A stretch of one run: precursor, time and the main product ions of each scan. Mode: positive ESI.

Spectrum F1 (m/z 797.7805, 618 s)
523.471 540 / 524.476 999 / 551.505 189 / 552.506 549 / 724.694 32

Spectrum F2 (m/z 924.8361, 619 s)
265.253 26 / 269.226 34 / 287.234 48 / 289.253 35 / 295.242 30 / 313.255 101 / 337.275 26 / 339.288 103 / 575.500 146 / 577.518 570 / 597.483 42 / 599.498 73 / 601.517 558 / 603.532 690 / 623.505 43 / 625.517 999 / 627.532 355 / 629.550 52 / 651.534 572 / 889.760 61 / 907.774 843 / 921.855 35

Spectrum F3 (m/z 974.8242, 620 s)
102.092 22 / 116.145 75 / 117.142 27 / 118.125 14 / 143.121 16 / 144.100 22 / 184.075 31 / 185.081 10 / 311.233 22 / 546.004 33 / 546.507 26 / 549.481 33 / 559.519 28 / 575.486 10 / 603.517 24 / 627.528 16 / 629.551 172 / 647.503 16 / 649.543 11 / 653.558 25 / 677.553 21 / 853.741 25 / 872.701 27 / 873.713 444 / 886.716 10 / 887.730 143 / 887.792 19 / 914.701 10 / 914.727 37 / 957.758 26 / 957.808 25 / 974.818 999

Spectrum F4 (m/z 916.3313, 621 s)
59.063 28 / 610.876 32 / 611.878 459 / 612.886 387 / 613.893 139 / 614.892 18 / 916.339 999

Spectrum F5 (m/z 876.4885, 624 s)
263.238 37 / 264.241 30 / 265.251 30 / 574.492 44 / 575.503 433 / 576.506 960 / 577.512 999 / 578.522 828 / 579.525 656 / 601.519 335 / 602.522 942 / 603.526 882 / 604.538 146 / 605.541 147 / 841.756 50 / 858.761 49 / 859.766 292 / 873.987 52

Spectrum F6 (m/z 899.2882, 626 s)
184.071 153 / 185.083 29 / 313.277 24 / 551.503 31 / 552.491 25 / 577.510 86 / 578.544 70 / 580.546 26 / 599.499 520 / 599.612 39 / 600.500 372 / 601.518 999 / 602.521 517 / 603.531 222 / 604.530 33 / 611.881 26 / 625.523 47 / 644.538 30 / 864.727 109 / 881.755 211 / 881.796 24 / 882.765 277 / 883.747 43 / 883.779 127

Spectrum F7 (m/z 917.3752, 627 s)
611.876 89 / 612.884 999 / 613.889 548 / 614.894 52

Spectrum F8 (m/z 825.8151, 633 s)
551.502 498 / 552.506 999

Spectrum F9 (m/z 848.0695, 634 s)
125.005 45 / 184.074 486 / 185.078 86 / 547.460 56 / 547.496 28 / 548.464 122 / 548.507 56 / 549.461 42 / 549.493 238 / 550.492 174 / 550.514 47 / 551.496 71 / 552.495 42 / 573.474 216 / 574.493 416 / 575.508 474 / 576.504 549 / 577.510 268 / 577.524 96 / 591.515 24 / 602.520 163 / 662.625 289 / 746.594 132 / 760.581 999 / 760.635 50 / 761.592 199 / 761.603 33 / 830.713 150 / 830.739 35 / 830.831 104

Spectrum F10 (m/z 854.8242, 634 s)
551.496 39 / 552.504 143 / 553.508 281 / 554.510 323 / 555.513 220 / 577.523 50 / 578.520 267 / 579.522 719 / 580.525 999 / 581.526 641 / 582.540 27 / 583.550 23

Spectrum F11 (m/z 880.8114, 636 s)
576.505 19 / 577.509 60 / 578.516 140 / 579.522 220 / 580.528 226 / 581.534 160 / 582.544 45 / 583.545 27 / 603.530 7 / 604.537 43 / 605.540 120 / 606.544 181 / 607.546 142 / 608.561 10 / 609.565 6 / 863.784 17 / 880.812 999

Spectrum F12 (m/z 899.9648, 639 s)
184.073 209 / 185.078 36 / 598.475 33 / 599.502 387 / 600.505 671 / 601.517 542 / 602.522 999 / 603.534 60 / 604.531 76 / 626.513 37 / 882.764 571

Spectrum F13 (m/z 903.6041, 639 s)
263.237 43 / 265.252 44 / 266.256 21 / 339.288 38 / 341.304 24 / 575.501 43 / 576.505 69 / 577.516 25 / 578.521 40 / 601.516 571 / 602.519 693 / 603.531 927 / 604.534 999 / 605.548 515 / 606.549 632 / 629.548 55 / 630.552 111 / 632.568 22 / 868.779 57 / 886.790 358 / 900.928 64

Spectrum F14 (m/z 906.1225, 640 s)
576.506 20 / 577.514 52 / 578.521 86 / 601.516 20 / 602.520 85 / 603.529 388 / 604.535 695 / 605.544 714 / 606.549 999 / 607.554 151 / 608.558 129 / 631.560 53 / 632.566 111 / 888.800 102

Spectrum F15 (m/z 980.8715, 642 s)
184.072 74 / 355.070 33 / 575.503 95 / 597.492 93 / 599.500 478 / 601.514 156 / 603.526 103 / 627.531 34 / 634.582 42 / 635.583 60 / 653.557 38 / 655.558 44 / 657.581 57 / 681.576 503 / 683.594 999 / 685.605 102 / 707.599 69 / 895.672 74 / 895.768 658 / 898.786 37 / 922.788 84 / 945.809 53 / 963.730 222 / 963.832 703

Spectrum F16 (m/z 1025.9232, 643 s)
88.115 82 / 89.120 9 / 100.115 11 / 577.520 13 / 603.527 13 / 617.541 11 / 743.658 11 / 798.758 11 / 883.712 12 / 883.767 21 / 883.799 12 / 891.794 12 / 924.795 29 / 959.795 12 / 1008.750 30 / 1025.928 999

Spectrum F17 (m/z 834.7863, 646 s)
184.073 59 / 535.504 183 / 537.518 953 / 547.474 24 / 549.478 34 / 551.521 24 / 561.523 745 / 563.540 166 / 565.555 24 / 575.497 290 / 577.516 447 / 589.545 33 / 589.572 25 / 651.574 35 / 724.694 39 / 733.553 28 / 733.583 23 / 747.605 66 / 797.783 107 / 817.729 56 / 817.781 72 / 834.781 999

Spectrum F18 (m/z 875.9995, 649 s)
184.073 109 / 185.077 27 / 263.236 25 / 575.501 501 / 576.505 999 / 577.517 310 / 578.521 648 / 601.517 351 / 602.522 803 / 603.537 90 / 604.538 232 / 690.648 103 / 760.577 37 / 788.620 101 / 858.765 166

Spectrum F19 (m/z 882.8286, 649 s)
552.495 7 / 552.515 7 / 553.513 13 / 578.525 45 / 579.523 88 / 580.528 138 / 581.537 128 / 581.584 7 / 582.542 80 / 583.548 46 / 583.586 6 / 600.499 6 / 604.567 6 / 606.557 21 / 607.558 83 / 608.563 138 / 609.566 104 / 626.517 7 / 781.551 7 / 865.778 6 / 879.959 7 / 880.001 5 / 882.828 999

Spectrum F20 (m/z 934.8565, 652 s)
59.064 6 / 577.510 5 / 578.521 12 / 601.508 5 / 602.519 7 / 603.534 33 / 604.534 52 / 605.540 64 / 606.548 44 / 607.549 33 / 629.541 5 / 631.563 30 / 632.566 50 / 633.572 92 / 634.578 112 / 635.584 101 / 636.589 28 / 637.597 21 / 659.577 6 / 660.592 13 / 661.595 10 / 847.660 5 / 847.699 5 / 917.758 5 / 917.833 19 / 917.868 5 / 934.863 999

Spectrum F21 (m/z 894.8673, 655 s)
565.517 40 / 577.518 209 / 578.520 644 / 579.525 755 / 580.536 82 / 581.542 75 / 591.534 190 / 592.536 693 / 593.543 999 / 594.553 897 / 595.556 996 / 605.549 133 / 606.552 527 / 607.557 653 / 609.569 37 / 619.564 192 / 620.568 691 / 621.571 878 / 623.585 37 / 689.642 55 / 711.626 234 / 829.664 38 / 835.617 381 / 877.811 65 / 891.967 36

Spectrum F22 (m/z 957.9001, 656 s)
184.073 29 / 574.488 29 / 599.499 259 / 600.506 429 / 601.521 92 / 602.520 174 / 606.553 29 / 628.536 27 / 629.549 52 / 630.552 85 / 632.568 42 / 634.582 36 / 655.565 31 / 656.566 88 / 657.581 141 / 658.585 353 / 659.595 408 / 660.599 999 / 661.607 63 / 662.615 146 / 684.599 42 / 686.613 35 / 870.697 79 / 872.772 166 / 922.826 54 / 940.839 556

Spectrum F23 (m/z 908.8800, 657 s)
577.516 37 / 578.518 123 / 579.523 136 / 580.536 70 / 581.540 70 / 605.549 249 / 606.553 802 / 607.557 999 / 608.567 389 / 609.572 427 / 633.583 48 / 634.582 187 / 635.587 231 / 891.830 23 / 905.946 20

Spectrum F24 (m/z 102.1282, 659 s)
53.006 11 / 57.073 18 / 58.069 114 / 59.901 9 / 60.048 374 / 60.085 415 / 72.083 23 / 74.098 90 / 102.130 999

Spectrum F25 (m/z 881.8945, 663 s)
551.501 54 / 552.503 73 / 577.518 47 / 579.531 560 / 580.538 999 / 594.552 35 / 599.504 101 / 607.565 291 / 608.568 681 / 625.519 76 / 742.736 56 / 808.788 170 / 878.919 33

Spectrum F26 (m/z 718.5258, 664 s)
184.072 160 / 263.244 36 / 339.298 27 / 340.291 37 / 577.513 819 / 603.530 999 / 701.513 157

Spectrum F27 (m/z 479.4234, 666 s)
88.114 999 / 89.117 255 / 338.280 24

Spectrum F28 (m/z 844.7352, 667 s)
184.073 999 / 547.476 55 / 573.491 121 / 659.593 249

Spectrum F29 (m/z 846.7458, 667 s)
184.073 443 / 185.077 94 / 547.473 285 / 549.486 505 / 551.489 39 / 573.485 573 / 575.501 780 / 601.517 141 / 661.609 999 / 788.614 155 / 829.725 92

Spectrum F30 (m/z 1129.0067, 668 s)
263.244 12 / 549.490 16 / 551.514 14 / 571.465 10 / 573.490 85 / 575.502 170 / 577.517 80 / 599.501 63 / 601.515 57 / 603.534 32 / 829.726 94 / 831.744 56 / 837.730 14 / 855.739 391 / 857.748 34 / 872.755 11 / 1111.968 48 / 1129.005 999

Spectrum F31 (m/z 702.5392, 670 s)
95.083 19 / 227.132 10 / 265.248 31 / 266.287 40 / 279.266 20 / 292.308 15 / 305.277 7 / 311.259 52 / 313.277 113 / 339.288 356 / 364.263 224 / 390.273 67 / 419.256 81 / 419.279 9 / 462.302 18 / 561.520 110 / 604.526 58 / 661.594 127 / 661.618 14 / 684.554 17 / 685.612 22 / 702.538 999

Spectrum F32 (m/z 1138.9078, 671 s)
414.275 13 / 459.246 47 / 502.288 525 / 752.556 389 / 1138.911 999

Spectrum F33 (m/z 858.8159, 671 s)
184.073 999 / 559.543 102 / 561.496 69 / 561.559 191 / 673.617 60 / 717.659 53 / 738.579 56 / 785.782 45 / 855.932 47

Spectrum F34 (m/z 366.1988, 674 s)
88.114 368 / 102.127 29 / 139.013 22 / 201.044 96 / 204.059 29 / 223.119 34 / 279.094 999 / 283.225 24 / 366.200 277

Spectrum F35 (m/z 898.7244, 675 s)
184.073 201 / 263.235 30 / 339.290 22 / 599.503 735 / 601.516 999 / 603.533 89 / 713.643 89 / 863.750 34 / 881.755 377 / 895.897 21

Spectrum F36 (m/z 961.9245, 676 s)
575.500 133 / 576.506 202 / 577.519 68 / 578.521 98 / 603.533 277 / 604.537 434 / 605.551 20 / 606.554 42 / 631.566 20 / 632.566 40 / 634.581 37 / 659.595 55 / 660.598 115 / 661.611 465 / 662.614 999 / 663.627 74 / 664.630 176 / 687.627 93 / 688.630 278 / 689.642 50 / 690.646 145 / 874.713 23 / 879.738 22 / 944.867 62 / 958.819 22

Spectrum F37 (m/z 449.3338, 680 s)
59.063 399 / 88.112 17 / 102.128 17 / 282.204 10 / 337.901 8 / 350.347 24 / 351.203 11 / 366.222 39 / 388.963 18 / 389.189 9 / 432.111 9 / 449.337 999

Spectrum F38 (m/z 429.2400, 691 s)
88.114 46 / 89.117 11 / 102.129 51 / 103.131 23 / 165.087 19 / 341.017 14 / 368.928 11 / 368.991 36 / 369.127 14 / 371.165 18 / 383.329 44 / 399.767 7 / 429.240 999

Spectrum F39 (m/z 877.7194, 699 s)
575.501 29 / 576.501 44 / 577.518 244 / 578.520 466 / 579.534 19 / 580.531 25 / 595.466 12 / 597.479 15 / 602.535 13 / 603.535 146 / 604.536 282 / 606.551 12 / 691.653 10 / 692.648 29 / 790.552 13 / 860.761 12 / 860.822 10 / 877.726 999

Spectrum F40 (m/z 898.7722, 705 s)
184.073 36 / 599.501 128 / 601.517 185 / 603.533 18 / 713.639 16 / 863.751 6 / 881.758 63 / 898.762 999

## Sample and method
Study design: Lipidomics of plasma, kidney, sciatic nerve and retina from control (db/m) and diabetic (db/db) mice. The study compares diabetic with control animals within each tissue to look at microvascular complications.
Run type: pooled QC
Data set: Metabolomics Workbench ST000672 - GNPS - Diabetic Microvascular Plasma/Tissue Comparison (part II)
